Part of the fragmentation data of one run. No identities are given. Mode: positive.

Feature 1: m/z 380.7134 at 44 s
136.063   18% | 162.077   24% | 188.056   16% | 192.050   18% | 206.067   11%
234.062   18% | 252.072   100% | 253.075   6%

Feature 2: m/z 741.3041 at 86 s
121.029   10% | 167.033   17% | 186.076   11% | 189.085   11% | 197.045   15%
204.086   15% | 215.054   6% | 229.117   11% | 256.080   9% | 274.091   100%
275.094   12% | 292.104   25% | 306.164   12% | 399.188   8% | 417.199   6%
498.254   7% | 534.276   40% | 535.280   11%

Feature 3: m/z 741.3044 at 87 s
121.028   9% | 126.055   8% | 167.033   20% | 189.087   14% | 197.045   18%
204.086   22% | 229.117   15% | 256.083   9% | 274.092   100% | 275.094   15%
292.103   27% | 306.166   16% | 316.150   8% | 399.188   14% | 495.179   8%
516.266   9% | 534.276   47% | 535.283   13%

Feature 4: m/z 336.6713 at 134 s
70.066   9% | 86.097   7% | 91.055   18% | 109.077   7% | 110.072   8%
119.049   22% | 120.081   42% | 124.087   65% | 130.085   5% | 136.075   100%
137.078   6% | 147.042   9% | 170.092   89% | 171.096   7% | 183.149   11%
235.119   10% | 281.123   25% | 299.134   18%

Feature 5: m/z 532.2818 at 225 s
86.097   56% | 110.071   81% | 120.081   34% | 126.021   100% | 171.114   33%
173.128   51% | 175.117   49% | 183.113   32% | 187.143   47% | 201.121   44%
215.138   44% | 305.222   31% | 335.233   35% | 351.231   39% | 369.182   33%
460.251   30% | 476.246   76% | 494.259   40%

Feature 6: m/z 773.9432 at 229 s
126.021   19% | 319.241   5% | 337.251   21% | 338.255   5% | 355.262   13%
356.265   4% | 462.266   55% | 463.269   16% | 464.268   5% | 480.277   100%
481.280   33% | 482.277   9% | 498.287   9%

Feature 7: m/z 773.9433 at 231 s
126.021   20% | 319.241   4% | 337.251   19% | 338.255   5% | 355.262   13%
356.265   4% | 462.266   50% | 463.269   15% | 464.267   5% | 480.277   100%
481.280   32% | 482.278   10% | 498.287   8%

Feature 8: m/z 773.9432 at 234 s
126.021   26% | 319.241   4% | 337.252   20% | 338.256   6% | 355.262   14%
356.266   4% | 462.266   48% | 463.269   16% | 464.267   4% | 480.276   100%
481.280   30% | 482.278   9% | 498.288   10% | 499.289   3%

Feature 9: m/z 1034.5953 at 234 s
126.021   8% | 337.252   7% | 355.262   6% | 462.266   31% | 463.269   9%
480.276   100% | 481.279   31% | 482.277   9% | 498.287   13% | 499.290   4%
1031.587   3%

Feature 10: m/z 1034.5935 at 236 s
126.021   8% | 337.251   7% | 355.262   6% | 462.266   31% | 463.269   9%
480.277   100% | 481.280   31% | 482.278   9% | 498.287   13% | 499.291   4%
516.298   3% | 1031.588   3%

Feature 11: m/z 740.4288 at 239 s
86.097   32% | 200.102   32% | 201.121   31% | 212.101   100% | 229.153   28%
296.194   45% | 299.172   41% | 313.186   23% | 314.204   30% | 317.180   26%
325.185   65% | 385.241   30% | 453.245   66% | 480.275   34% | 513.303   25%
627.346   29% | 641.360   51% | 726.411   47%

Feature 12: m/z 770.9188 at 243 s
317.226   9% | 335.236   60% | 336.241   14% | 353.247   28% | 460.250   62%
461.253   19% | 478.260   99% | 479.263   29% | 480.265   10% | 496.272   100%
497.275   31% | 498.272   10% | 514.282   29% | 515.281   9% | 519.194   10%
520.202   8% | 593.333   10% | 769.363   13%

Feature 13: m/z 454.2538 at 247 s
86.097   84% | 110.072   20% | 120.081   100% | 129.101   19% | 136.074   24%
147.111   17% | 159.090   23% | 175.119   17% | 183.148   19% | 185.164   31%
187.107   18% | 199.178   35% | 201.124   27% | 204.135   20% | 227.174   19%
229.115   20% | 233.162   32% | 429.208   15%

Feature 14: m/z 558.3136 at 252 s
159.092   7% | 166.052   9% | 173.128   7% | 183.147   7% | 187.144   9%
201.126   7% | 213.160   11% | 215.139   16% | 227.172   8% | 229.153   9%
337.252   12% | 464.280   8% | 506.230   9% | 520.306   6% | 537.234   8%
554.244   10% | 555.247   100% | 556.245   50%

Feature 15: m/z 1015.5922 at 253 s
337.251   13% | 338.255   3% | 462.266   100% | 463.269   27% | 464.271   11%
480.276   44% | 481.279   14% | 482.280   4% | 498.286   25% | 499.289   8%
516.298   9%

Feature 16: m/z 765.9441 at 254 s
126.022   4% | 227.142   3% | 319.240   6% | 337.251   24% | 338.255   7%
462.266   100% | 463.269   31% | 464.274   15% | 465.276   3% | 480.276   25%
481.279   8% | 482.285   3% | 498.288   11% | 499.288   4%

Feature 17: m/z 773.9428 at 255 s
319.240   5% | 337.251   22% | 338.254   6% | 462.266   100% | 463.269   31%
464.268   9% | 480.276   29% | 481.279   9% | 498.286   14% | 499.290   4%
516.297   4%

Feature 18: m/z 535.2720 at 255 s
126.022   10% | 148.003   29% | 227.142   10% | 319.239   13% | 337.250   37%
338.256   11% | 395.253   7% | 413.263   11% | 462.266   100% | 463.268   25%
464.268   9% | 480.276   9% | 484.248   17% | 500.214   22% | 501.216   10%
502.255   12% | 518.222   17% | 520.268   7%

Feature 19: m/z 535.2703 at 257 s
126.021   15% | 148.003   31% | 208.062   10% | 227.142   8% | 319.240   11%
337.251   45% | 338.251   11% | 395.255   8% | 413.264   11% | 462.265   100%
463.269   37% | 464.264   8% | 480.273   10% | 484.243   19% | 500.213   22%
502.258   15% | 518.222   16% | 520.266   8%

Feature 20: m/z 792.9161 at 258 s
126.021   4% | 208.064   6% | 227.141   5% | 319.239   4% | 337.252   29%
338.257   6% | 462.266   100% | 463.268   32% | 464.267   10% | 480.275   24%
481.280   8% | 498.284   5% | 500.212   31% | 501.216   7% | 518.223   12%
536.240   4% | 554.243   16% | 555.245   4%

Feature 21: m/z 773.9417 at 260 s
319.241   5% | 337.251   23% | 338.255   6% | 462.266   100% | 463.269   31%
464.267   10% | 480.276   29% | 481.279   9% | 498.287   13% | 499.290   4%
516.295   3%

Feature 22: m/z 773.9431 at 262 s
319.240   5% | 337.251   21% | 338.255   6% | 462.266   100% | 463.269   31%
464.266   9% | 480.277   26% | 481.279   9% | 498.286   12% | 499.290   4%
516.297   4%

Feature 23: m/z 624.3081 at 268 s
247.110   3% | 477.988   4% | 540.004   11% | 558.014   4% | 622.026   100%

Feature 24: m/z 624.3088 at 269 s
477.988   4% | 540.004   11% | 558.015   4% | 622.026   100%

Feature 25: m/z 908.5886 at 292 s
339.267   3% | 464.281   100% | 465.285   29% | 466.283   8% | 482.292   19%
483.295   6% | 500.302   17% | 501.305   5%

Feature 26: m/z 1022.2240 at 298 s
337.251   8% | 355.261   65% | 356.265   17% | 373.272   100% | 374.275   26%
375.279   4% | 391.283   63% | 392.286   17% | 817.579   5%

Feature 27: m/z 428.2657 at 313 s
145.099   5% | 147.117   4% | 159.116   5% | 161.132   3% | 185.130   3%
199.147   5% | 213.161   6% | 227.177   5% | 245.152   7% | 254.200   4%
337.252   4% | 355.261   100% | 356.265   27% | 357.265   3% | 373.270   4%
393.207   4% | 411.218   17% | 412.220   5%

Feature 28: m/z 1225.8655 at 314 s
355.261   60% | 356.265   15% | 373.272   100% | 374.275   28% | 375.278   4%
391.282   8% | 781.558   3% | 799.569   10% | 800.572   5% | 817.579   33%
818.583   18% | 819.586   5%

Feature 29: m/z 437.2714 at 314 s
147.116   6% | 199.152   11% | 213.160   5% | 239.177   6% | 245.153   7%
247.169   5% | 355.262   100% | 356.267   32% | 357.268   6% | 407.170   20%
409.180   43% | 410.181   14% | 411.181   6% | 425.186   6% | 426.181   5%
427.192   35% | 428.193   7% | 429.221   5%

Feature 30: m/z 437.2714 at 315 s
145.101   9% | 147.115   6% | 185.131   6% | 199.147   9% | 245.152   9%
254.202   7% | 255.204   6% | 337.253   6% | 355.262   100% | 356.264   33%
407.166   24% | 408.178   6% | 409.178   60% | 410.183   18% | 411.210   6%
425.174   6% | 427.189   36% | 428.198   9%

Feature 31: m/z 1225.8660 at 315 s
355.261   60% | 356.265   14% | 373.272   100% | 374.275   25% | 375.278   4%
391.283   7% | 799.569   6% | 800.571   3% | 817.579   19% | 818.583   10%

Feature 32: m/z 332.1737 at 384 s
110.975   5% | 123.078   4% | 123.117   4% | 135.077   4% | 149.092   4%
151.074   100% | 152.077   12% | 162.989   4% | 177.088   5% | 187.134   8%
191.105   4% | 193.076   5% | 235.148   5% | 243.050   6% | 244.156   8%
253.160   12% | 285.170   4%

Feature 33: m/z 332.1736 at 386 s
81.068   5% | 95.083   6% | 123.079   14% | 128.984   8% | 131.036   6%
151.074   100% | 152.078   6% | 152.982   8% | 156.978   6% | 170.998   6%
177.091   6% | 178.129   6% | 191.105   10% | 244.155   13% | 253.170   6%
313.204   6%

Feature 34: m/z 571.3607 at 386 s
175.073   7% | 216.076   24% | 217.084   100% | 218.088   13% | 247.095   52%
248.099   9% | 291.084   33% | 292.087   6% | 496.354   47% | 497.357   20%
498.359   4%

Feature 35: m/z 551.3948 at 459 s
123.117   5% | 131.000   12% | 149.012   18% | 167.022   10% | 197.119   28%
206.124   32% | 243.141   15% | 263.234   9% | 319.193   13% | 320.197   3%
337.204   63% | 337.271   9% | 338.207   14% | 355.212   13% | 374.256   100%
374.758   54% | 375.259   15% | 393.232   6%

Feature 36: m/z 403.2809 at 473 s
120.080   25% | 166.085   6% | 293.176   4% | 311.186   13% | 329.199   7%
331.232   4% | 403.281   100%

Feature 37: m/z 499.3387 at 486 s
140.067   10% | 156.962   3% | 499.338   100%

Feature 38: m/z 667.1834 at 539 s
331.101   7% | 572.155   5% | 590.154   5% | 591.158   5% | 602.162   6%
603.172   8% | 624.166   8% | 629.173   5% | 631.163   100% | 632.166   45%
633.168   17% | 639.193   11% | 640.193   6% | 649.174   11% | 650.174   6%
663.153   33% | 664.155   11% | 667.183   10%

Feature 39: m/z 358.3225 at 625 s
161.099   3% | 203.143   20% | 217.158   5% | 219.174   100% | 220.177   17%
273.222   13% | 343.297   16%

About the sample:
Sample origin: Mus musculus
Mass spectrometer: impact
Study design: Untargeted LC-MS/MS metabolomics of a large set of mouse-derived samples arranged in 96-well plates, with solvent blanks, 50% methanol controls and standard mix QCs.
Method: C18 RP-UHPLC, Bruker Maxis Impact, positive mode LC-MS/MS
